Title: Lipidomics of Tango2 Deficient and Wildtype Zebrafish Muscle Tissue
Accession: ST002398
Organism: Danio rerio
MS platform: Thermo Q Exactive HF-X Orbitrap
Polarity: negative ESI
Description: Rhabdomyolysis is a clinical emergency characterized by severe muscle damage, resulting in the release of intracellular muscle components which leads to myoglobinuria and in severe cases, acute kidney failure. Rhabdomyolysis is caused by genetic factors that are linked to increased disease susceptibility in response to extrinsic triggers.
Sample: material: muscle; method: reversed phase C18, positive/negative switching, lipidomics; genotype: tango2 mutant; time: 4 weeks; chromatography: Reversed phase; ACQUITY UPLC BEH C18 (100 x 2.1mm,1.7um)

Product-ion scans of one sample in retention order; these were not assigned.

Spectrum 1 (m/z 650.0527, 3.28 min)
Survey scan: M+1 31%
650.051 = 999; 213.015 = 181; 435.025 = 94; 436.027 = 80; 328.016 = 44; 387.024 = 37; 154.062 = 37; 348.021 = 33; 630.033 = 33; 261.230 = 29
261.087 = 25; 69.962 = 24

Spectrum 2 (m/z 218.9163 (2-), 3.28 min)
178.993 = 999; 199.000 = 994; 174.990 = 921; 170.988 = 582; 198.982 = 490; 175.037 = 473; 190.993 = 454; 60.924 = 314; 132.990 = 305; 179.009 = 208
135.024 = 204; 154.993 = 201; 146.008 = 197; 107.415 = 178; 57.990 = 166; 124.664 = 161; 81.318 = 147

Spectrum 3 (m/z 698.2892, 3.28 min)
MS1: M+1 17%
61.987 = 999; 60.921 = 258; 657.014 = 138; 564.661 = 138; 249.092 = 131; 185.231 = 130; 119.151 = 102

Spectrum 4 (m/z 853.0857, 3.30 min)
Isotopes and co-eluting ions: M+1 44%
853.089 = 999; 213.015 = 269; 194.018 = 88; 78.916 = 78

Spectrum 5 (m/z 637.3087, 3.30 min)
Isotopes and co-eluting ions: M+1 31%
78.958 = 999; 637.306 = 799; 285.126 = 118; 60.930 = 75; 431.141 = 63; 291.140 = 53; 515.963 = 50; 502.824 = 46; 119.029 = 40

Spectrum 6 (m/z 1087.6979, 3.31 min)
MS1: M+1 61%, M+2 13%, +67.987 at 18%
281.249 = 999; 506.326 = 237; 703.381 = 99; 703.251 = 82; 584.740 = 52; 369.869 = 50; 120.831 = 50; 180.812 = 47

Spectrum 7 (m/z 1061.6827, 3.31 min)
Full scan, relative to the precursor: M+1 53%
281.249 = 999; 255.233 = 697; 480.312 = 283; 506.325 = 189; 703.366 = 126; 526.575 = 94; 483.541 = 92; 542.838 = 91; 155.996 = 72; 108.927 = 69

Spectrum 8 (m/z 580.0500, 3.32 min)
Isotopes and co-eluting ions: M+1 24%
580.050 = 999; 367.036 = 94; 559.038 = 18; 560.046 = 18; 491.049 = 15; 78.958 = 14; 511.060 = 7; 540.034 = 7; 418.253 = 6; 240.301 = 6
67.008 = 6

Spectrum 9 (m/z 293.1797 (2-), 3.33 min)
293.180 = 999; 96.959 = 519; 219.092 = 37; 252.990 = 28; 272.997 = 17

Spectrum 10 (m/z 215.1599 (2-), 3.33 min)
194.988 = 999; 166.993 = 533; 125.873 = 431; 182.859 = 324; 128.995 = 300; 195.007 = 255; 116.995 = 211; 60.791 = 206; 153.128 = 163; 171.102 = 153
197.119 = 153; 159.043 = 146; 171.139 = 125; 157.863 = 110; 153.092 = 108; 125.097 = 106; 167.009 = 104; 58.396 = 102

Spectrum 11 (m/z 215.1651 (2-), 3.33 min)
194.988 = 999; 125.873 = 615; 166.992 = 580; 219.075 = 459; 128.995 = 352; 182.859 = 328; 195.006 = 267; 215.165 = 239; 171.103 = 237; 116.995 = 192
153.128 = 178; 197.119 = 173; 169.746 = 140; 96.959 = 137; 60.572 = 136; 159.042 = 136; 153.092 = 134; 157.863 = 131

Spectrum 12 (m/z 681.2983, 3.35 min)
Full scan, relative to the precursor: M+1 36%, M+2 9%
78.958 = 999; 681.301 = 509; 653.300 = 216; 285.128 = 149; 453.035 = 147; 60.924 = 111; 213.014 = 103; 452.038 = 93; 447.134 = 87; 558.815 = 78
143.011 = 70; 355.174 = 68; 453.544 = 61; 211.240 = 61; 251.926 = 60; 100.858 = 56

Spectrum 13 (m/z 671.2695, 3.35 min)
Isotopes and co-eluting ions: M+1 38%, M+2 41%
215.035 = 999; 60.930 = 186; 215.010 = 148; 671.277 = 80; 410.995 = 77; 141.113 = 67

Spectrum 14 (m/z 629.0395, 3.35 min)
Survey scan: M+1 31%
629.039 = 999; 215.135 = 138; 215.109 = 44; 609.029 = 24; 60.895 = 20; 537.148 = 14; 521.026 = 14; 222.200 = 13; 126.920 = 11

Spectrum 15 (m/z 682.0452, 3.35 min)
78.958 = 999; 453.034 = 424; 60.923 = 172; 682.041 = 154; 213.015 = 150; 285.126 = 144; 143.011 = 116; 654.317 = 103; 653.306 = 92; 650.056 = 91
175.947 = 70; 461.029 = 70; 203.962 = 61; 60.029 = 58

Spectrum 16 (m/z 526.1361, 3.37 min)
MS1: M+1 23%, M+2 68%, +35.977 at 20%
453.107 = 999; 125.872 = 660; 126.880 = 394; 157.863 = 175; 141.867 = 109; 155.883 = 71; 168.892 = 59

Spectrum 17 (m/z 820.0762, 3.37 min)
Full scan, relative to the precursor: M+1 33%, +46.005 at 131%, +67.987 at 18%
820.078 = 999; 702.751 = 241; 60.924 = 231; 434.786 = 150; 285.350 = 143; 60.928 = 139; 687.153 = 138; 702.460 = 135; 199.091 = 130

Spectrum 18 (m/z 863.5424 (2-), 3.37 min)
215.253 = 999; 435.020 = 155; 650.058 = 77; 368.178 = 76; 247.565 = 71; 350.225 = 67

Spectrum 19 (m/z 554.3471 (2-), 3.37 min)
269.249 = 999; 215.238 = 508; 60.853 = 82; 215.264 = 73; 78.958 = 63; 494.325 = 54; 532.483 = 44; 127.298 = 39; 259.011 = 39; 93.606 = 35
51.578 = 32; 53.949 = 32

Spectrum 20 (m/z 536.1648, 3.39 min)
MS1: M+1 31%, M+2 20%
180.936 = 999; 148.909 = 798; 122.893 = 528; 419.146 = 496; 463.135 = 338; 78.958 = 233; 103.919 = 231; 281.251 = 226; 60.928 = 213; 123.901 = 193
189.948 = 182; 141.912 = 175; 60.925 = 132; 87.924 = 130; 178.920 = 112; 517.010 = 100

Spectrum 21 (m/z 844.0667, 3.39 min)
215.222 = 999; 301.705 = 151; 215.200 = 143; 844.066 = 116; 603.817 = 84; 438.235 = 82; 700.814 = 78; 126.103 = 72; 66.932 = 69; 61.929 = 66
141.093 = 65; 212.753 = 59

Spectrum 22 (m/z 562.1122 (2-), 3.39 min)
453.107 = 999; 215.203 = 714; 125.872 = 574; 215.229 = 287; 126.880 = 264; 60.862 = 181; 141.867 = 163; 157.862 = 151; 78.958 = 136; 155.884 = 96
200.744 = 80; 277.122 = 79; 336.263 = 79; 129.305 = 72; 124.294 = 71; 70.182 = 68; 141.557 = 66; 101.227 = 64

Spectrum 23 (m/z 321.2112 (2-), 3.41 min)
321.211 = 999; 96.959 = 469; 217.075 = 32; 300.993 = 20; 301.703 = 17

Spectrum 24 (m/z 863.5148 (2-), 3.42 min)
215.291 = 999; 435.019 = 219; 215.266 = 210; 301.701 = 178; 1214.932 = 107; 347.006 = 103; 341.421 = 96; 741.075 = 88; 136.770 = 87; 131.656 = 78

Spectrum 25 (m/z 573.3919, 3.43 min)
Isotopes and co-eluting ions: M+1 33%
288.293 = 999; 513.371 = 183; 215.812 = 114; 224.069 = 97; 215.785 = 77; 78.958 = 58

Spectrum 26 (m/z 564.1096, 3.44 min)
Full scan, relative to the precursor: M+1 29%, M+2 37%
455.103 = 999; 453.106 = 543; 127.870 = 508; 215.270 = 426; 125.873 = 287; 128.877 = 254; 279.236 = 125; 159.860 = 117; 157.880 = 102; 126.880 = 101
528.130 = 84; 378.456 = 79; 141.867 = 78; 368.794 = 77; 143.865 = 77; 148.873 = 65

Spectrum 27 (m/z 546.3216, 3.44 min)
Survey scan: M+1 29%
349.275 = 999; 146.974 = 118; 281.250 = 116; 215.262 = 107; 190.965 = 105; 429.175 = 48; 103.920 = 44; 78.958 = 33; 152.995 = 32

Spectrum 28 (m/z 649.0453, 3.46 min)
649.047 = 999; 435.024 = 207; 213.015 = 40; 629.043 = 35; 580.053 = 23; 301.702 = 22; 347.013 = 21; 387.027 = 14; 78.959 = 11

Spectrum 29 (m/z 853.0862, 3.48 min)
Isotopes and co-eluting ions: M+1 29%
853.087 = 999; 218.991 = 291; 213.014 = 116; 63.076 = 76

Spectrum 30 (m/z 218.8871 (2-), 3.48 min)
215.490 = 999; 174.990 = 494; 199.000 = 461; 198.982 = 302; 170.987 = 270; 178.992 = 257; 175.037 = 199; 190.993 = 139; 60.805 = 134; 199.018 = 127
154.992 = 126; 132.990 = 101; 160.843 = 92; 145.889 = 80; 154.213 = 76; 82.546 = 74; 54.651 = 72; 143.790 = 71

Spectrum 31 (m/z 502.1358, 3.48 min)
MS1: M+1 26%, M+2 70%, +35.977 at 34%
429.106 = 999; 125.873 = 601; 126.880 = 278; 157.863 = 157; 141.867 = 105; 168.892 = 75; 155.884 = 62; 60.928 = 39; 482.017 = 35

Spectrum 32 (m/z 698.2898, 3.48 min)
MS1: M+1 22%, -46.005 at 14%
61.987 = 999; 217.576 = 525; 217.549 = 346; 60.630 = 229; 103.667 = 152; 627.322 = 145; 96.154 = 139; 102.243 = 134; 599.393 = 133; 318.435 = 132

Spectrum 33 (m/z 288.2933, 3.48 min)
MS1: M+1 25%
288.293 = 999; 268.982 = 9; 248.996 = 6; 58.997 = 6; 63.071 = 6; 195.923 = 6; 219.225 = 6

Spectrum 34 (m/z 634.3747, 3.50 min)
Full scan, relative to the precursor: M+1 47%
349.275 = 999; 219.081 = 187; 219.107 = 156; 574.352 = 135; 112.985 = 126; 78.958 = 90; 591.774 = 90; 102.121 = 79; 198.117 = 75; 87.086 = 71
116.979 = 67; 63.884 = 65; 123.043 = 64

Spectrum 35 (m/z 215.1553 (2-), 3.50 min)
125.872 = 999; 194.988 = 750; 182.860 = 515; 166.993 = 468; 157.863 = 320; 128.995 = 292; 219.084 = 285; 195.007 = 252; 159.042 = 201; 197.119 = 141
60.573 = 132; 175.001 = 121; 116.995 = 110; 59.013 = 104; 171.102 = 104; 219.136 = 103; 85.611 = 97; 167.007 = 92

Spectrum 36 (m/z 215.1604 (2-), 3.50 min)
125.872 = 999; 194.987 = 761; 166.992 = 569; 182.860 = 465; 157.862 = 260; 195.007 = 257; 128.995 = 183; 159.042 = 149; 60.925 = 147; 197.118 = 109
116.995 = 106; 167.008 = 104; 62.663 = 88; 157.729 = 81; 143.360 = 81; 147.005 = 81; 153.128 = 79; 126.880 = 78

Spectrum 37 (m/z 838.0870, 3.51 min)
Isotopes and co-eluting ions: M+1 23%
838.082 = 999; 702.332 = 434; 60.924 = 362; 60.921 = 329; 314.079 = 246; 76.904 = 227; 71.985 = 227; 93.091 = 223; 367.218 = 210; 240.941 = 210
125.008 = 186

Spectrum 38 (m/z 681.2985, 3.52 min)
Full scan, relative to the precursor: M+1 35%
78.958 = 999; 681.296 = 537; 452.038 = 241; 453.033 = 222; 653.301 = 204; 213.014 = 146; 447.136 = 100; 285.125 = 84; 143.011 = 73; 667.319 = 71
649.065 = 71; 116.004 = 67; 328.147 = 64

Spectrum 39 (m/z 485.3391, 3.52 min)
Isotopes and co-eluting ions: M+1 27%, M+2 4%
288.293 = 999; 196.038 = 96; 485.340 = 65; 78.958 = 42; 140.011 = 32

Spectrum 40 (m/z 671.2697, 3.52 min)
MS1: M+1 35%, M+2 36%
215.118 = 999; 60.893 = 211; 215.143 = 150; 671.269 = 119; 98.968 = 76; 145.090 = 68

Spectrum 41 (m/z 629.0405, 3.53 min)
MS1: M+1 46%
629.040 = 999; 215.020 = 202; 60.926 = 23; 60.929 = 22; 416.029 = 17; 52.917 = 11

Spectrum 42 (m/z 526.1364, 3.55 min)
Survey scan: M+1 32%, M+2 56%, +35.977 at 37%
453.107 = 999; 125.872 = 624; 126.880 = 368; 157.863 = 130; 141.868 = 67; 168.891 = 53; 155.884 = 48; 60.927 = 40

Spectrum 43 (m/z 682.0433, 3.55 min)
453.034 = 999; 78.958 = 722; 682.040 = 560; 213.014 = 391; 143.011 = 268; 60.927 = 208; 650.051 = 199; 575.951 = 82; 92.995 = 78; 653.296 = 74
239.012 = 72; 69.008 = 70; 246.125 = 67; 229.011 = 67; 285.129 = 65; 356.177 = 64; 98.970 = 63

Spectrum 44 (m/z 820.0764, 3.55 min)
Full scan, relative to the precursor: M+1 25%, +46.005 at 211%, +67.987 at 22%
820.077 = 999; 446.930 = 134; 358.753 = 129; 218.853 = 129; 194.892 = 116; 58.914 = 113; 128.845 = 112

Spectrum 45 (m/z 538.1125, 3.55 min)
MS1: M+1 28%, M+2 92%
429.106 = 999; 125.873 = 520; 126.880 = 196; 288.293 = 135; 157.863 = 122; 155.884 = 112; 502.138 = 104; 141.868 = 101; 101.922 = 68; 196.039 = 64
300.880 = 64; 366.005 = 64; 170.088 = 60; 77.907 = 53

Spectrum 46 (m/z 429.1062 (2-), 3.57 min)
429.106 = 999; 126.880 = 749; 125.872 = 442; 157.862 = 82; 60.925 = 26

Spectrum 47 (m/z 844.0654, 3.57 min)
702.093 = 999; 60.923 = 860; 60.926 = 732; 524.410 = 728; 425.890 = 539; 128.851 = 512

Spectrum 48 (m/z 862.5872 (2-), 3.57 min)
702.170 = 999; 60.922 = 836; 213.015 = 564; 60.925 = 554; 304.834 = 460; 650.218 = 437; 113.741 = 406; 539.118 = 393; 189.632 = 388; 182.071 = 386
571.723 = 386; 169.344 = 360; 156.524 = 356; 117.316 = 345

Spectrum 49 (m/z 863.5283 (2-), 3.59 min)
215.816 = 999; 435.020 = 279; 650.045 = 245; 1243.701 = 221; 213.013 = 212; 1054.883 = 194; 841.698 = 182; 580.051 = 181; 311.109 = 171

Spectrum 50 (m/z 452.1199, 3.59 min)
255.233 = 999; 196.038 = 98; 379.091 = 90; 125.872 = 51; 78.958 = 47; 140.011 = 42

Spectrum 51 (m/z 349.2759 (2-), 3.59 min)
349.276 = 999; 216.734 = 97; 328.987 = 57; 216.708 = 37; 288.988 = 32; 60.677 = 30; 68.451 = 16; 76.218 = 14; 59.585 = 14; 62.926 = 14
62.890 = 14; 114.683 = 14

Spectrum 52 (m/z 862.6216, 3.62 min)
60.922 = 999; 701.677 = 618; 213.014 = 602; 304.357 = 518; 640.174 = 469; 657.759 = 459; 842.390 = 436; 60.925 = 404; 84.046 = 386

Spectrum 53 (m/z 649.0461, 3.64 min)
649.046 = 999; 435.023 = 183; 629.036 = 34; 213.014 = 31; 580.053 = 25; 367.019 = 20; 387.020 = 18; 276.052 = 14; 347.010 = 14; 327.007 = 13
521.025 = 12; 236.236 = 12; 135.987 = 11; 469.982 = 10

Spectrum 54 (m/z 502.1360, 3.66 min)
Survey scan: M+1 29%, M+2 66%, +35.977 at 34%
429.106 = 999; 125.872 = 615; 126.880 = 254; 141.867 = 113; 157.862 = 90; 168.891 = 77; 155.883 = 73

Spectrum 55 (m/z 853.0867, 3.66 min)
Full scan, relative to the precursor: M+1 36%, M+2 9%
853.086 = 999; 213.015 = 237; 215.750 = 167; 651.845 = 86; 518.103 = 84; 497.916 = 80; 488.788 = 75; 425.004 = 73; 270.808 = 71; 147.152 = 68

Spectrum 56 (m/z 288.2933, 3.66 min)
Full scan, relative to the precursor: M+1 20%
288.293 = 999; 218.978 = 17; 219.005 = 11; 268.985 = 11; 267.992 = 8; 160.842 = 7; 240.989 = 5; 279.060 = 5

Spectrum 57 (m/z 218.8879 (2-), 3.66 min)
160.842 = 999; 174.989 = 899; 198.982 = 723; 178.993 = 595; 199.000 = 587; 175.037 = 378; 170.988 = 359; 190.992 = 356; 60.575 = 267; 132.990 = 262
201.834 = 197; 184.877 = 176; 155.031 = 156; 136.467 = 153; 158.892 = 153; 152.994 = 142; 129.867 = 141; 160.064 = 140

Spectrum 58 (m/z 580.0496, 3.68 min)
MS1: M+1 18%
580.050 = 999; 367.035 = 97; 215.011 = 71; 215.037 = 26; 560.043 = 20; 491.044 = 20; 559.033 = 17; 60.932 = 12; 60.929 = 12; 295.265 = 12
78.958 = 11; 471.025 = 11; 347.031 = 11; 420.355 = 7; 395.340 = 6; 97.044 = 6

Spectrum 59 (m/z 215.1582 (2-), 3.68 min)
125.872 = 999; 194.987 = 681; 182.859 = 529; 166.992 = 433; 157.862 = 282; 128.995 = 175; 195.007 = 159; 60.784 = 142; 153.127 = 141; 159.042 = 135
167.008 = 90; 197.120 = 82; 116.995 = 81; 122.894 = 81; 171.102 = 73; 133.833 = 68; 176.565 = 67; 121.064 = 65

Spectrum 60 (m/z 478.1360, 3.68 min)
281.249 = 999; 405.107 = 166; 196.038 = 105; 125.873 = 104; 78.958 = 43; 126.880 = 40; 140.011 = 38

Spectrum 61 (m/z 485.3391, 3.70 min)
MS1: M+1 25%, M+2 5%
288.293 = 999; 196.038 = 88; 485.339 = 65; 78.958 = 38; 140.012 = 36

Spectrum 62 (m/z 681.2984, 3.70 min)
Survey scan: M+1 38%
215.178 = 999; 453.034 = 712; 78.958 = 558; 452.038 = 477; 213.015 = 397; 681.294 = 246; 143.011 = 189; 285.128 = 120; 653.299 = 96; 92.995 = 78
229.011 = 77; 292.711 = 72; 170.187 = 71; 66.010 = 71; 310.844 = 69; 389.326 = 64

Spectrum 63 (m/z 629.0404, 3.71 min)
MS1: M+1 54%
629.040 = 999; 215.014 = 190; 60.929 = 34; 301.704 = 23; 609.036 = 20; 481.006 = 17; 521.018 = 16; 426.722 = 14; 295.003 = 14; 140.062 = 12
65.969 = 10

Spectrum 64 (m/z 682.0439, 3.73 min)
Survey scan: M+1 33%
453.033 = 999; 682.043 = 448; 213.014 = 361; 143.011 = 188; 219.090 = 161; 78.958 = 142; 650.049 = 90; 239.011 = 52; 259.207 = 36; 395.239 = 35
226.915 = 34; 113.034 = 32; 435.760 = 31

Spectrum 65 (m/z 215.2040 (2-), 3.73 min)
125.872 = 999; 182.859 = 518; 194.988 = 394; 166.992 = 236; 157.863 = 222; 128.995 = 122; 153.128 = 103; 197.118 = 102; 195.006 = 102; 60.927 = 93
159.042 = 84; 126.881 = 54; 76.087 = 43; 122.894 = 43; 71.227 = 41; 70.621 = 41; 50.732 = 39; 135.062 = 39

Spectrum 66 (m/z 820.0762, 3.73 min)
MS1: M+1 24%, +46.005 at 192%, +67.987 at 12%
820.075 = 999; 219.088 = 585; 170.022 = 131; 800.539 = 121; 523.265 = 115; 443.301 = 112

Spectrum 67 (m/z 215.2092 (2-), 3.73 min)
125.873 = 999; 182.859 = 495; 194.987 = 466; 157.862 = 393; 166.993 = 259; 219.084 = 202; 195.007 = 165; 128.995 = 140; 126.880 = 106; 159.042 = 91
197.119 = 87; 60.573 = 81; 153.128 = 76; 171.102 = 62; 170.869 = 61; 175.001 = 57; 116.995 = 54; 130.511 = 51

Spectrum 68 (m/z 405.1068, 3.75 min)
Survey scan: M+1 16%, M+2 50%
405.106 = 999; 126.880 = 660; 125.872 = 290; 157.863 = 42; 385.008 = 41; 269.249 = 36; 364.995 = 30

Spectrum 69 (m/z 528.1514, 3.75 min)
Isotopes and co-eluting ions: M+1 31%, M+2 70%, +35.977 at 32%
455.120 = 999; 125.872 = 545; 126.880 = 260; 127.870 = 170; 157.863 = 132; 128.877 = 123; 141.868 = 117; 168.891 = 84; 155.884 = 75; 143.865 = 47
159.860 = 43

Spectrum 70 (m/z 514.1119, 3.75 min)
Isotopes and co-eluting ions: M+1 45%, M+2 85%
405.106 = 999; 288.293 = 471; 125.872 = 424; 289.296 = 175; 126.880 = 152; 141.868 = 146; 157.863 = 114; 478.135 = 99; 168.891 = 95; 155.883 = 75
160.841 = 50; 78.958 = 47; 436.191 = 40; 224.966 = 38; 249.804 = 34; 180.150 = 32

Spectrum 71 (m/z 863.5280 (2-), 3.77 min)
217.687 = 999; 435.019 = 811; 217.662 = 423; 884.922 = 264; 213.014 = 206; 580.045 = 204; 314.786 = 191; 161.718 = 161; 120.483 = 156

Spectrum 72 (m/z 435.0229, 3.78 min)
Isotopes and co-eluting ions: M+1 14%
435.023 = 999; 152.995 = 38; 327.006 = 26; 415.021 = 25; 347.013 = 23; 78.958 = 8; 374.990 = 7; 367.017 = 7; 395.001 = 7; 307.000 = 7
334.994 = 6

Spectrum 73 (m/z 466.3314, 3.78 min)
164.836 = 999; 466.331 = 331; 78.958 = 300; 168.043 = 109; 269.249 = 102; 162.839 = 81; 377.247 = 62

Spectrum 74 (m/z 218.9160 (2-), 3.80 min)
160.842 = 999; 174.990 = 388; 178.992 = 247; 199.000 = 241; 198.982 = 229; 190.993 = 146; 170.987 = 130; 175.037 = 122; 132.990 = 112; 201.834 = 82
202.886 = 75; 158.893 = 68; 129.867 = 65; 223.662 = 61; 199.018 = 58; 154.992 = 58; 201.880 = 56; 135.023 = 53
